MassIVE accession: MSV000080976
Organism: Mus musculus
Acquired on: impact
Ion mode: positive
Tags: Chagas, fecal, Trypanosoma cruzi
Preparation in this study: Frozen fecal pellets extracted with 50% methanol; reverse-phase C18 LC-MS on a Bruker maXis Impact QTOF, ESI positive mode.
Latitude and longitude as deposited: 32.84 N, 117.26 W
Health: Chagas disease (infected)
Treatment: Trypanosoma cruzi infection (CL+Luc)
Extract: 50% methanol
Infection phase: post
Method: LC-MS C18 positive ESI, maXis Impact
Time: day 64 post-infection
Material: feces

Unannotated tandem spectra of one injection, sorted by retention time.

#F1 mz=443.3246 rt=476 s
151.079	100
191.110	38
205.125	34
149.099	12
152.083	9
165.096	8
177.095	8
149.137	7
109.105	7
135.121	5
217.123	5
123.084	5
107.091	5
173.101	4

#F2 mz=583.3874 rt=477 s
554.372	100
175.136	55
554.878	53
447.258	47
117.094	44
563.338	38
389.212	33
117.059	33
389.256	25
331.173	25
313.205	22
233.178	20
301.153	18
506.309	18

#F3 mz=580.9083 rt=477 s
117.096	100
554.379	79
175.136	58
554.877	57
389.251	56
389.214	54
301.156	53
447.258	46
192.066	36
233.178	34
371.203	33
577.365	33
505.304	32
563.348	30

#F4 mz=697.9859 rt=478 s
117.095	100
175.137	58
233.178	35
131.075	33
108.088	28
391.195	28
186.129	26
565.322	25
694.477	25
157.127	22
623.359	20
115.079	19
255.158	19
449.242	19

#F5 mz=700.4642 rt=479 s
117.095	100
175.137	72
233.177	38
681.400	37
99.086	34
449.243	33
103.044	32
671.456	32
186.128	31
157.123	29
157.107	28
565.321	26
313.200	25
389.254	24

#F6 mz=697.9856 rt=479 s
117.095	100
694.468	95
233.179	61
175.137	52
694.964	47
157.109	39
103.045	39
157.125	36
108.090	31
681.405	28
565.319	27
693.961	25
291.221	25
313.201	23

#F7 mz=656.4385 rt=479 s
117.095	100
175.135	93
103.042	47
291.220	45
131.073	45
419.229	41
233.178	38
620.415	35
157.124	34
535.314	34
651.398	30
593.355	29
361.189	28
389.250	27

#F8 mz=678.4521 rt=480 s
117.096	100
175.137	63
649.436	43
233.177	37
675.435	35
579.332	34
186.129	30
103.045	28
347.173	27
463.252	26
313.202	26
521.295	25
405.210	25
81.037	25

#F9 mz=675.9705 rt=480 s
117.095	100
175.136	80
672.451	63
99.085	41
463.258	32
157.128	28
521.299	28
186.128	27
649.936	25
157.107	24
371.242	24
81.037	24
579.341	24
637.375	23

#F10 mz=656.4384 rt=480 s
117.095	100
175.137	50
419.227	37
593.352	27
313.200	27
447.296	24
103.043	24
627.423	24
651.401	24
108.090	23
535.313	21
477.270	21
361.183	20
389.252	20

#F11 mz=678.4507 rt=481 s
117.095	100
175.138	80
233.175	37
115.081	36
157.110	33
313.201	33
521.294	30
676.436	29
637.373	29
186.130	29
389.250	27
87.049	26
447.299	26
649.440	26

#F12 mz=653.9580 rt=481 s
175.138	100
117.095	82
157.124	53
651.396	51
186.126	48
87.049	46
419.230	44
593.356	43
535.307	41
233.178	38
103.044	36
477.276	35
627.423	35
115.080	35

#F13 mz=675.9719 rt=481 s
117.095	100
672.452	95
175.137	92
233.182	52
157.108	51
521.300	47
672.956	45
103.044	42
463.253	39
87.049	36
405.210	36
637.375	33
579.337	32
313.204	30

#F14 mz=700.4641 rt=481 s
175.137	100
117.093	90
233.176	78
157.106	75
447.293	72
313.200	53
158.078	46
565.328	41
333.154	40
391.193	37
131.076	34
157.127	34
507.281	33
681.406	31

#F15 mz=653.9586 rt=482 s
117.096	100
175.138	50
627.422	36
361.185	35
103.044	32
593.347	32
419.229	30
650.434	30
233.178	29
651.390	29
205.110	28
331.213	28
627.929	26
157.109	25

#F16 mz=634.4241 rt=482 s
175.136	100
433.246	96
117.095	89
605.408	68
491.279	57
186.129	57
607.365	55
115.081	54
389.253	48
103.043	47
157.108	46
87.050	42
99.087	40
375.204	36

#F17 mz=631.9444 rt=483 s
175.136	100
117.095	84
233.178	72
433.245	57
99.085	56
607.365	54
389.251	51
157.126	49
549.323	46
103.044	42
108.091	40
161.085	38
605.410	37
628.417	36

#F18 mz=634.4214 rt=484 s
117.095	100
175.136	73
103.043	67
607.362	54
433.245	49
491.286	47
313.200	47
389.245	39
549.326	36
605.414	35
99.087	34
375.202	34
447.293	34
87.049	31

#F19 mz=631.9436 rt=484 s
117.095	100
433.237	58
175.135	58
605.403	56
103.042	51
375.199	48
628.424	41
233.178	40
549.324	34
605.914	33
389.251	33
491.281	32
505.336	26
87.049	24

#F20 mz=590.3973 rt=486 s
554.874	100
554.372	70
131.075	46
117.095	41
175.138	41
555.373	38
411.360	25
157.128	23
587.402	22
403.238	21
389.253	19
233.178	19
331.217	18
313.204	17

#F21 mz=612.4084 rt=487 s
117.095	100
389.217	53
583.395	50
447.257	41
233.177	39
583.896	38
505.306	38
175.136	35
331.180	31
117.059	29
331.211	20
609.346	19
563.361	18
157.128	18

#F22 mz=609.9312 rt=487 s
117.095	100
175.136	94
583.392	69
563.346	65
447.261	53
583.900	47
389.213	46
389.256	44
115.080	44
448.306	41
505.289	41
607.055	40
505.338	38
606.405	37

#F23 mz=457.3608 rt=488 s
165.094	100
149.136	25
205.123	18
187.153	16
81.075	16
261.134	15
109.106	14

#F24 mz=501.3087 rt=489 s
499.342	100
499.215	2
481.332	2

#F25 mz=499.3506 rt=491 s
497.359	100
497.326	58
497.274	21
496.311	20

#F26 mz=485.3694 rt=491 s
483.381	100
485.363	17
482.368	10
321.278	7
399.323	4
483.243	2

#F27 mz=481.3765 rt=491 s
479.315	100
321.276	17
165.095	14
399.326	13
395.298	9
331.273	8
187.083	6
109.106	5
111.085	5
478.279	5

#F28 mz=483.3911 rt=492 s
481.364	100
481.260	16
321.278	11
399.322	9
480.325	7
480.360	5
451.359	4
331.265	4

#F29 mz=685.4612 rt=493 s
117.095	100
175.137	72
233.176	61
361.188	48
389.252	46
477.266	43
419.226	38
535.309	37
186.126	36
593.353	36
651.389	31
115.080	30
103.044	27
447.294	26

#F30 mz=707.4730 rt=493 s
117.095	100
175.135	92
157.107	53
579.334	46
233.177	43
103.043	42
637.378	38
695.423	38
389.252	37
99.084	35
313.199	35
638.376	34
463.255	33
133.092	28

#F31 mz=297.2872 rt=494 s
135.120	100
121.106	87
107.090	79
93.074	78
149.136	71
97.106	55
95.090	54
83.091	49
81.075	46
97.070	44
109.106	40
69.076	38
247.246	32
163.153	29

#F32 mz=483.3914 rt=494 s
481.368	100
481.290	8
321.282	7
481.257	7
187.043	5
480.354	4
399.332	4
453.369	4

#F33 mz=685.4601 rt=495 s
117.095	100
175.136	74
389.253	58
651.393	54
157.107	44
593.352	40
361.184	36
477.271	36
447.294	35
103.043	34
233.178	34
419.225	33
115.078	30
99.085	30

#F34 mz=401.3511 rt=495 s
109.069	100
97.069	69
383.333	24
299.240	16
123.084	16
95.090	10
147.121	10
109.105	9
177.130	9
135.121	9
159.120	9
149.136	9
121.105	8
161.137	8

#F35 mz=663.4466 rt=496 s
117.096	100
175.134	64
549.327	64
634.427	46
491.283	46
103.043	42
661.460	41
607.369	41
433.243	40
233.180	40
447.297	38
389.252	38
375.197	33
313.199	32

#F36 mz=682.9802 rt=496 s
679.457	100
117.095	51
175.137	41
679.953	29
233.180	27
535.317	24
593.353	22
157.126	20
651.389	20
87.050	19
186.126	18
447.291	17
680.461	17
656.438	15

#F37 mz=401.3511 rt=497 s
109.069	100
97.069	62
383.333	20
123.084	18
299.239	15
147.121	10
149.136	9
109.106	8
159.121	8
161.136	7
107.090	7
135.120	7
95.090	7
177.132	7

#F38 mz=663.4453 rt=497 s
117.096	100
103.043	63
175.136	60
389.251	50
661.459	36
157.126	33
433.243	33
607.373	32
233.180	32
186.129	31
491.285	27
447.295	25
87.051	24
634.433	24

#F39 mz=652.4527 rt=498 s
337.274	100
175.136	21
338.277	17
117.096	16
649.404	13
103.042	12
607.365	11
650.416	11
549.327	8
648.918	8
491.283	7
233.186	6
339.283	6
108.091	6

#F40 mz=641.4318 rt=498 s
117.095	100
175.136	97
117.059	52
313.205	43
447.255	40
612.915	38
233.178	37
612.411	36
389.219	32
389.255	31
505.337	30
563.344	27
621.382	23
505.297	22

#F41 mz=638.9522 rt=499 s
175.136	100
612.414	99
117.095	91
233.180	91
389.215	86
389.252	75
157.127	64
621.374	58
505.302	53
371.244	50
117.058	49
447.291	49
447.267	48
563.344	47

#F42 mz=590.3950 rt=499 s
590.387	100
554.371	45
554.873	21
117.096	13
555.379	9
175.138	7
389.246	6
447.298	6
588.403	5
131.073	5
403.234	5
587.042	4
587.388	4
461.282	4

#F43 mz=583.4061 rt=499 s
117.095	100
331.212	51
505.332	47
447.287	45
371.242	38
175.138	36
403.233	36
563.381	36
133.092	33
389.252	29
233.176	26
581.008	25
87.050	25
255.154	24

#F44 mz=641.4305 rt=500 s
117.096	100
612.418	79
612.915	78
389.214	55
447.257	49
175.138	43
505.303	39
563.338	37
621.380	35
99.085	32
115.080	32
313.199	32
389.255	32
613.413	28

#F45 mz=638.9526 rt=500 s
117.094	100
612.410	71
389.217	67
612.922	67
175.135	58
635.930	56
621.382	54
635.429	54
447.255	51
563.333	44
447.292	44
505.297	43
233.177	43
117.058	40

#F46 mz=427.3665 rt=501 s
165.094	100
205.125	18
149.101	17
191.109	16
177.093	7
163.117	7
203.109	6
166.097	5
219.139	4
189.130	4
137.100	4
204.116	4
95.090	4
203.142	4

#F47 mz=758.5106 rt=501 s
117.095	100
175.137	54
157.108	38
186.128	37
157.126	36
233.178	34
623.361	30
389.255	30
739.445	28
108.090	27
449.237	26
565.320	26
313.201	24
103.043	23

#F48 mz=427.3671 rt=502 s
165.095	100
166.097	16
205.125	14
177.095	13
191.111	11
149.101	10
203.108	7
163.116	7
137.099	6
189.097	6
109.108	5
233.154	4
217.125	4
135.082	4

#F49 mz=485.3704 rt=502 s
483.383	100
482.376	19

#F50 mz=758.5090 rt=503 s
117.095	100
175.137	69
157.109	51
389.250	47
233.178	40
739.440	40
681.400	30
507.278	29
447.293	28
103.043	28
186.126	26
623.361	26
99.085	24
505.331	22

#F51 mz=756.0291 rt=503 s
117.095	100
752.510	76
175.137	56
233.177	42
739.443	37
186.128	36
447.296	29
389.256	24
752.002	21
103.042	21
681.407	21
291.219	20
157.126	19
753.009	18

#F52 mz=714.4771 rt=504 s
117.096	100
175.137	85
651.391	54
419.227	53
593.352	51
709.435	46
103.044	44
233.178	43
389.254	41
477.268	39
447.297	39
157.106	37
535.311	35
186.126	33

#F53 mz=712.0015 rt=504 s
117.095	100
175.135	55
233.178	49
709.433	36
186.128	36
157.124	33
103.043	29
651.388	25
477.266	24
593.356	24
389.254	24
710.439	23
108.092	23
205.111	21

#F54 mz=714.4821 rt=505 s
117.095	100
175.136	64
709.432	53
186.128	47
651.397	45
447.291	42
389.254	37
233.178	37
535.315	33
103.043	32
419.227	32
477.269	29
593.357	28
147.068	28

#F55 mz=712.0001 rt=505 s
175.138	100
117.095	89
233.177	52
186.127	44
389.256	44
709.432	43
593.351	35
99.084	34
361.185	33
535.314	32
157.127	31
685.475	29
447.295	27
708.469	25

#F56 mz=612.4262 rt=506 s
117.095	100
389.252	91
447.293	90
505.334	75
563.377	60
175.137	57
313.202	47
448.297	36
233.178	32
331.212	30
186.129	27
390.257	25
564.386	25
133.091	24

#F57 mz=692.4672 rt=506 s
117.094	100
175.136	75
447.292	59
103.042	47
389.252	42
665.408	41
375.203	38
157.124	37
549.329	36
233.176	36
433.245	35
157.106	34
186.128	34
607.365	30

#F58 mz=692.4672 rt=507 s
117.096	100
175.137	64
549.323	48
665.406	42
103.043	42
389.252	40
491.283	35
313.202	33
331.211	33
433.245	29
233.180	27
607.365	27
87.050	26
157.106	26

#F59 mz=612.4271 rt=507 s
117.095	100
389.252	98
447.294	87
505.335	60
563.380	54
157.107	41
175.137	38
233.177	38
313.201	36
564.382	29
331.208	28
506.341	28
448.298	26
371.241	21

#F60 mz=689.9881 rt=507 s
117.095	100
175.135	97
103.042	54
186.127	47
233.179	38
447.294	36
389.250	35
549.325	35
157.125	35
161.084	34
491.280	33
505.342	28
665.409	28
607.364	28
